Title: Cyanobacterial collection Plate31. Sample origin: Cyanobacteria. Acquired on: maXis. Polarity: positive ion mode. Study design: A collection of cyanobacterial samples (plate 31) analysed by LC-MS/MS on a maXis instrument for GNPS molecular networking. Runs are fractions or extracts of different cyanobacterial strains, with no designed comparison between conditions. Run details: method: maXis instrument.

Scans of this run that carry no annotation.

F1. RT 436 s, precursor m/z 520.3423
strong (>30%): 520.340
medium (5-30%): 273.179
weak (<5%): 83.934 96.047 182.061 193.152 238.117 274.181 291.169 293.721 311.212 324.966 336.229 367.405 475.260 502.331 506.326 515.402

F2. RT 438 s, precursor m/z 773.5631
strong (>30%): 273.180 274.184 773.561
medium (5-30%): 506.321 520.336 523.367 543.390 771.382
weak (<5%): 84.990 272.833 508.268 521.347 525.301

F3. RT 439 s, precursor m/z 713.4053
strong (>30%): 713.396
medium (5-30%): 177.095 184.086 192.920 205.997 240.072 245.108 262.160 273.182 279.144 339.195 385.203 506.326 603.325 621.359 645.388 709.441 711.376

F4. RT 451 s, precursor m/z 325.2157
strong (>30%): 325.213
medium (5-30%): 68.916 119.082 134.092 175.165 303.228
weak (<5%): 117.050 136.125 175.112 181.233 197.128 212.120 267.220 270.153 283.125 304.265 323.211 323.261

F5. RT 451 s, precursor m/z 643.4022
strong (>30%): 341.179
medium (5-30%): 183.035 227.101 227.122 236.129 239.142 250.127 285.135 326.202 341.225 342.183 348.198 361.247 466.324 506.323 564.430 640.264 641.393

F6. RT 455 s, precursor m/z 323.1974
strong (>30%): 323.197
medium (5-30%): 281.884 317.175 321.153
weak (<5%): 61.022 109.054 109.106 172.117 178.106 190.094 217.141 218.148 232.180 279.231 280.226 313.200

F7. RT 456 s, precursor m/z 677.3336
strong (>30%): 677.334
medium (5-30%): 109.102 256.070 294.011 316.162 323.204 340.155 345.243 347.203 353.258 371.142 405.189 447.755 506.326 522.460 554.264 675.256 675.432

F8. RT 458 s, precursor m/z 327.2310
strong (>30%): 327.228
medium (5-30%): 50.016 129.962 161.136 172.188 181.090 194.049 199.125 201.096 243.095 246.211 267.163 267.959 268.308 279.217 285.173 303.186 325.219

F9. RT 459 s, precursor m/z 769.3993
strong (>30%): 769.396
medium (5-30%): 223.095 226.949 251.124 317.183 323.151 351.175 423.206 424.201 441.208 451.234 452.231 506.329 507.329 523.267 541.258 545.380 551.287

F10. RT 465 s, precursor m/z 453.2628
strong (>30%): 337.178
medium (5-30%): 149.890 151.104 161.096 173.132 197.078 239.158 253.747 267.189 284.269 287.192 315.200 338.181 339.189 368.906 397.257 434.306 451.317

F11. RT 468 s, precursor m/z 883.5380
strong (>30%): 337.176 338.183 453.262 454.265
medium (5-30%): 190.987 198.859 228.985 269.222 278.254 294.005 298.323 337.236 339.177 355.176 449.251 453.174 468.555 535.381

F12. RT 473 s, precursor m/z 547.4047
strong (>30%): 293.178 311.191
medium (5-30%): 231.110 238.167 251.163 276.193 294.185 295.200 299.184 312.188 317.184 323.186 387.210 416.272 428.785 491.268 545.352 545.448

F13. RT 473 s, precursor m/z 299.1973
strong (>30%): 299.196
medium (5-30%): 109.093 122.100 139.118 154.129 163.151 168.151 169.104 178.170 180.882 196.168 199.150 223.102 238.219 248.107 256.245 265.830 267.149

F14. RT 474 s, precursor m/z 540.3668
strong (>30%): 382.236 540.361
medium (5-30%): 46.992 122.144 224.129 244.278 263.088 287.188 335.188 359.803 368.734 370.712 383.238 384.235 504.251 508.338 509.338 537.305

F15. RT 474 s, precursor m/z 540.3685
strong (>30%): 382.236 383.240 540.365
medium (5-30%): 132.903 235.137 237.229 293.179 307.150 364.233 374.235 384.245 402.713 448.256 469.309 490.327 492.359 508.347 538.304

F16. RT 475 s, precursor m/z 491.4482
strong (>30%): 147.113 216.116 217.106 237.128 241.147 242.283 270.314 271.326 317.019 320.918 333.187 342.773 350.262 350.756 353.260 354.262 425.237 489.301

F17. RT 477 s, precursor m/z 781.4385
strong (>30%): 781.430
medium (5-30%): 337.180
weak (<5%): 266.801 338.184 351.221 383.247 414.248 451.246 466.532 479.264 506.333 540.284 608.364 614.260 728.612 731.419 737.341 778.951

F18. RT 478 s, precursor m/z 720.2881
strong (>30%): 256.165 398.269 488.313 506.320 507.327 648.331 684.316 686.308 718.418 720.286
medium (5-30%): 199.150 239.141 257.168 320.169 462.752 508.326 685.302 718.482

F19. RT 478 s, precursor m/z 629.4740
strong (>30%): 299.196 300.200
medium (5-30%): 210.116 226.954 267.194 303.273 307.139 321.092 322.688 327.228 353.262 373.157 373.220 374.230 379.178 473.335 506.336 574.312

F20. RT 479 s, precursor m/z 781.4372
strong (>30%): 781.432
medium (5-30%): 425.204 506.320 507.320 607.352 779.503
weak (<5%): 221.064 238.942 298.199 300.185 447.383 449.254 453.252 471.384 479.255 480.253 515.006 540.267

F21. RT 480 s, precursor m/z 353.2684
strong (>30%): 353.264
medium (5-30%): 172.117 180.106 187.109 189.159 204.787 218.148 285.178 287.186 297.690 299.069 308.228 311.138 311.162 314.221 343.189 350.762 351.224

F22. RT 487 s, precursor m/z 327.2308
strong (>30%): 327.230
medium (5-30%): 69.924 105.069 110.980 121.102 145.125 156.095 172.098 178.082 183.128 235.258 266.261 285.285 286.311 289.682 318.213 323.224 325.158

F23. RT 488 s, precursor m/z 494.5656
strong (>30%): 494.563
medium (5-30%): 185.132 226.959 227.142 255.223 288.920 291.874 348.113 383.005 411.178 422.224 429.254 452.173 453.253 491.324

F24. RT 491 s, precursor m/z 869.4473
strong (>30%): 869.448
medium (5-30%): 226.949 259.239 323.143 341.157 351.183 373.149 411.684 423.206 424.207 451.225 506.306 539.094 541.255 551.281 641.287 651.323 737.357

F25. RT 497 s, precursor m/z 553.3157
strong (>30%): 553.318
medium (5-30%): 188.031 198.794 239.084 290.164 299.200 311.286 312.059 325.228 373.691 395.155 423.924 432.279 494.122 518.808 518.844 533.457 551.417

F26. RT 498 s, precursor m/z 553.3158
strong (>30%): 553.312
medium (5-30%): 187.037
weak (<5%): 68.885 171.040 215.068 303.132 303.251 319.123 347.151 347.219 403.770 431.282 441.190 480.528 515.160 545.418 550.408 551.345

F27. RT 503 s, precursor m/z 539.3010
strong (>30%): 539.299
medium (5-30%): 64.965 235.137 318.943 341.658 537.294
weak (<5%): 108.088 157.059 173.024 239.186 241.144 328.673 400.376 400.718 466.322 474.814 492.549 505.254

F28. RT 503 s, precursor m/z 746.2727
strong (>30%): 506.324 746.275
medium (5-30%): 135.050 159.114 197.131 239.150 241.107 273.185 299.208 382.228 477.759 507.325 524.349 552.260 676.617 681.414 742.350 743.296

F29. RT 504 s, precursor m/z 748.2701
strong (>30%): 506.324 507.327 746.267 748.264
medium (5-30%): 256.177 303.221 466.343 508.333 524.338
weak (<5%): 120.075 158.960 254.998 330.218 357.151 357.730 383.247 442.259 509.325

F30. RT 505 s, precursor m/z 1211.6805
strong (>30%): 553.255
medium (5-30%): 145.126 180.898 237.029 357.076 437.184 455.235 490.347 497.401 525.338 534.529 554.259 555.270 556.255 643.556 681.420 682.403 683.417
